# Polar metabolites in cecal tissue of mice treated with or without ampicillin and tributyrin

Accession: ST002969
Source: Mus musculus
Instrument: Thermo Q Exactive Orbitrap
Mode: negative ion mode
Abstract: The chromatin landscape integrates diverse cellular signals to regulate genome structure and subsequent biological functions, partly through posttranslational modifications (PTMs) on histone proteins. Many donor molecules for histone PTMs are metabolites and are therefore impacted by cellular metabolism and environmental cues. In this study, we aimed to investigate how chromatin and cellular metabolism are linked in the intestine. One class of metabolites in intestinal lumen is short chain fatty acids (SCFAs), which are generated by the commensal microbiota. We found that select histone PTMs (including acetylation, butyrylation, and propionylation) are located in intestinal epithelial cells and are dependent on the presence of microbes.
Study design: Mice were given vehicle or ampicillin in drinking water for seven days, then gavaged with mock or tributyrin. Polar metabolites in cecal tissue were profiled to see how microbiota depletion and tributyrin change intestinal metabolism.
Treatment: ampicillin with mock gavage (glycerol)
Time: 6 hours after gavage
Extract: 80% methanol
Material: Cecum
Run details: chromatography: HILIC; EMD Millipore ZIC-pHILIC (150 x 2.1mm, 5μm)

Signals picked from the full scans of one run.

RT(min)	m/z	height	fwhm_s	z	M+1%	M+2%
9.72	616.291	3.4e4	40	1	36	-
9.75	61.925	5.0e4	29	-	-	-
9.75	62.051	3.5e4	36	-	-	-
9.75	577.120	4.8e4	31	-	-	-
9.78	102.056	2.2e5	77	-	-	-
9.78	190.072	1.2e5	17	-	-	-
9.78	61.009	1.1e5	19	-	-	-
9.78	253.031	9.7e4	48	-	-	-
9.78	114.936	6.8e4	54	-	-	-
9.78	196.028	6.2e4	21	-	-	-
9.78	215.837	4.8e4	17	-	-	-
9.78	287.088	4.7e4	82	-	-	-
9.78	261.109	4.1e4	21	-	-	-
9.81	62.985	1.9e5	42	-	-	-
9.84	128.035	2.5e5	126	-	-	-
9.84	72.995	2.1e5	10	-	-	-
9.84	126.905	1.5e5	50	-	-	-
9.84	162.940	1.0e5	29	-	-	-
9.84	105.046	5.5e4	15	-	-	-
9.84	198.078	4.9e4	13	-	-	-
9.84	172.063	4.6e4	11	-	-	-
9.84	350.120	4.2e4	13	-	-	-
9.84	189.078	4.0e4	11	-	-	-
9.84	170.021	3.6e4	25	-	-	-
9.87	61.972	1.2e5	31	-	-	-
9.87	209.949	5.6e4	27	-	-	-
9.88	492.078	1.8e5	15	1	22	6
9.88	446.115	9.0e4	15	1	23	5
9.91	107.044	1.7e5	15	-	-	-
9.91	121.052	1.4e5	23	-	-	-
9.91	91.030	1.3e5	25	-	-	-
9.91	209.066	1.3e5	21	-	-	-
9.91	62.004	1.2e5	10	-	-	-
9.91	122.036	1.1e5	27	-	-	-
9.91	133.052	1.1e5	10	-	-	-
9.91	61.008	1.0e5	10	-	-	-
9.91	65.998	1.0e5	15	-	-	-
9.91	150.067	9.8e4	15	-	-	-
9.91	163.062	9.7e4	23	-	-	-
9.91	93.009	9.4e4	10	-	-	-
9.91	108.020	9.3e4	15	-	-	-
9.91	107.025	9.1e4	29	-	-	-
9.91	159.067	8.9e4	25	-	-	-
9.91	429.082	7.6e4	15	-	-	-
9.91	62.992	6.2e4	40	-	-	-
9.91	124.040	5.3e4	230	-	-	-
9.91	81.046	5.0e4	10	-	-	-
9.91	108.057	4.4e4	21	-	-	-
9.91	134.072	4.2e4	17	-	-	-
9.91	184.062	3.3e4	13	-	-	-
9.91	127.051	3.2e4	8	-	-	-
9.94	65.014	1.7e5	13	-	-	-
9.94	146.072	3.9e4	10	-	-	-
9.94	116.025	3.8e4	11	-	-	-
9.94	125.024	3.3e4	13	-	-	-
9.97	72.995	2.6e5	19	-	-	-
9.97	88.997	8.8e4	6	-	-	-
9.97	205.978	5.5e4	25	-	-	-
9.97	112.040	3.7e4	25	-	-	-
10.00	60.977	9.6e4	46	-	-	-
10.00	228.071	4.1e4	23	-	-	-
10.03	178.018	2.1e5	23	-	-	-
10.03	213.012	1.3e5	15	-	-	-
10.03	142.051	4.5e4	96	-	-	-
10.06	181.050	5.6e4	19	-	-	-
10.06	242.052	3.4e4	10	-	-	-
10.10	283.078	1.1e5	38	-	-	-
10.10	285.094	9.8e4	21	-	-	-
10.10	222.098	6.9e4	21	-	-	-
10.10	289.037	6.3e4	13	-	-	-
10.10	461.208	4.9e4	36	-	-	-
10.10	648.300	4.2e4	38	2	68	-
10.13	88.997	2.4e5	19	-	-	-
10.13	157.052	1.1e5	10	-	-	-
10.13	171.067	1.1e5	11	-	-	-
10.13	133.052	9.3e4	10	-	-	-
10.13	147.068	8.4e4	25	-	-	-
10.13	186.078	7.2e4	10	-	-	-
10.13	277.073	6.9e4	13	-	-	-
10.13	74.025	6.0e4	35	-	-	-
10.13	137.036	5.5e4	61	-	-	-
10.13	149.047	4.9e4	8	-	-	-
10.13	88.970	4.6e4	10	-	-	-
10.13	484.174	4.3e4	34	1	21	6
10.16	65.998	6.7e4	8	-	-	-
10.16	127.015	4.5e4	36	-	-	-
10.16	129.976	4.5e4	19	-	-	-
10.16	92.007	3.7e4	27	-	-	-
10.16	92.032	3.6e4	10	-	-	-
10.19	84.991	1.2e5	149	-	-	-
10.19	61.008	9.7e4	17	-	-	-
10.19	150.067	7.3e4	8	-	-	-
10.19	89.133	5.4e4	27	-	-	-
10.19	89.079	4.6e4	15	-	-	-
10.19	81.046	4.4e4	12	-	-	-
10.19	135.051	3.6e4	8	-	-	-
10.22	115.021	1.5e5	21	-	-	-
10.22	253.031	5.0e4	8	-	-	-
10.26	61.997	5.1e4	19	-	-	-
10.26	88.970	5.0e4	12	-	-	-
10.26	212.988	4.1e4	12	-	-	-
10.26	150.983	3.4e4	23	-	-	-
10.26	122.988	3.4e4	10	-	-	-
10.29	242.078	2.3e5	17	-	-	-
10.29	199.072	8.0e4	19	-	-	-
10.29	283.068	6.8e4	15	-	-	-
10.29	88.916	6.5e4	29	-	-	-
10.29	288.083	6.3e4	15	-	-	-
10.29	202.108	4.1e4	25	-	-	-
10.32	72.996	2.5e5	6	-	-	-
10.32	89.052	1.7e5	17	-	-	-
10.35	101.024	3.0e5	65	-	-	-
10.35	92.025	2.0e5	8	-	-	-
10.35	68.014	1.7e5	8	-	-	-
10.35	151.061	8.1e4	15	-	-	-
10.35	142.051	3.5e4	13	-	-	-
10.35	157.087	3.4e4	39	-	-	-
10.36	469.122	7.4e4	23	1	21	8
10.36	444.181	3.8e4	31	-	-	-
10.38	96.009	4.1e4	125	-	-	-
10.38	125.900	3.7e4	21	-	-	-
10.38	88.970	3.3e4	11	-	-	-
10.39	637.142	5.3e4	23	1	33	8
10.42	61.008	7.7e4	8	-	-	-
10.42	292.140	7.2e4	31	-	-	-
10.42	164.035	3.8e4	15	-	-	-
10.45	72.996	1.7e5	11	-	-	-
10.45	149.047	1.1e5	8	-	-	-
10.45	149.994	4.6e4	15	-	-	-
10.45	78.959	3.9e4	19	-	-	-
10.45	167.058	3.3e4	37	-	-	-
10.48	66.010	8.9e4	10	-	-	-
10.48	173.046	3.2e4	19	-	-	-
10.49	656.298	1.5e5	33	2	70	-
10.49	633.295	7.3e4	33	2	69	-
10.51	217.036	1.7e5	17	-	-	-
10.51	100.041	5.8e4	23	-	-	-
10.51	114.020	5.4e4	62	-	-	-
10.51	131.036	5.3e4	6	-	-	-
10.51	391.065	4.8e4	11	-	-	-
10.51	294.993	4.8e4	21	-	-	-
10.51	69.009	4.8e4	8	-	-	-
10.51	271.070	4.6e4	15	-	-	-
10.51	321.091	4.0e4	19	-	-	-
10.51	85.004	3.3e4	19	-	-	-
10.52	565.120	8.2e4	52	1	31	-
10.54	209.030	7.1e4	48	-	-	-
10.54	153.030	6.6e4	31	-	-	-
10.54	135.971	6.2e4	50	-	-	-
10.54	226.996	5.7e4	25	-	-	-
10.54	177.077	5.6e4	21	-	-	-
10.54	225.113	3.8e4	15	-	-	-
10.54	191.002	3.5e4	17	-	-	-
10.58	61.008	7.1e4	12	-	-	-
10.58	170.997	4.8e4	38	-	-	-
10.58	237.061	3.7e4	19	-	-	-
10.58	135.031	3.6e4	12	-	-	-
10.58	175.025	3.5e4	17	-	-	-
10.61	84.009	1.7e5	132	-	-	-
10.64	214.022	5.8e4	17	-	-	-
10.65	443.192	2.9e5	21	1	24	5
10.70	152.023	1.9e5	19	-	-	-
10.70	325.041	1.2e5	15	-	-	-
10.70	217.083	6.4e4	19	-	-	-
10.70	303.059	5.4e4	14	-	-	-
10.74	132.057	2.3e5	8	-	-	-
10.74	145.052	1.8e5	8	-	-	-
10.74	121.052	1.3e5	8	-	-	-
10.74	120.057	1.1e5	8	-	-	-
10.74	134.036	1.0e5	8	-	-	-
10.74	108.020	1.0e5	23	-	-	-
10.74	91.030	9.6e4	8	-	-	-
10.74	148.052	8.9e4	8	-	-	-
10.74	131.036	8.4e4	8	-	-	-
10.74	133.052	8.0e4	8	-	-	-
10.74	122.036	7.9e4	8	-	-	-
10.74	118.041	7.7e4	6	-	-	-
10.74	150.067	7.5e4	8	-	-	-
10.74	90.010	6.8e4	42	-	-	-
10.74	171.067	6.6e4	8	-	-	-
10.74	157.052	6.6e4	15	-	-	-
10.74	147.068	6.2e4	8	-	-	-
10.74	130.041	6.2e4	31	-	-	-
10.74	123.056	6.1e4	48	-	-	-
10.74	124.052	5.8e4	42	-	-	-
10.74	159.067	5.7e4	6	-	-	-
10.74	105.046	5.4e4	6	-	-	-
10.74	302.025	5.4e4	23	-	-	-
10.74	341.015	4.9e4	14	-	-	-
10.74	186.078	4.4e4	6	-	-	-
10.74	121.041	4.0e4	8	-	-	-
10.74	172.062	3.9e4	29	-	-	-
10.74	189.078	3.7e4	6	-	-	-
10.74	173.083	3.5e4	14	-	-	-
10.74	113.036	3.5e4	10	-	-	-
10.74	125.900	3.2e4	10	-	-	-
10.77	301.056	5.5e4	15	-	-	-
10.77	128.072	4.5e4	23	-	-	-
10.77	565.214	5.5e4	19	1	26	6
10.83	61.008	5.1e4	6	-	-	-
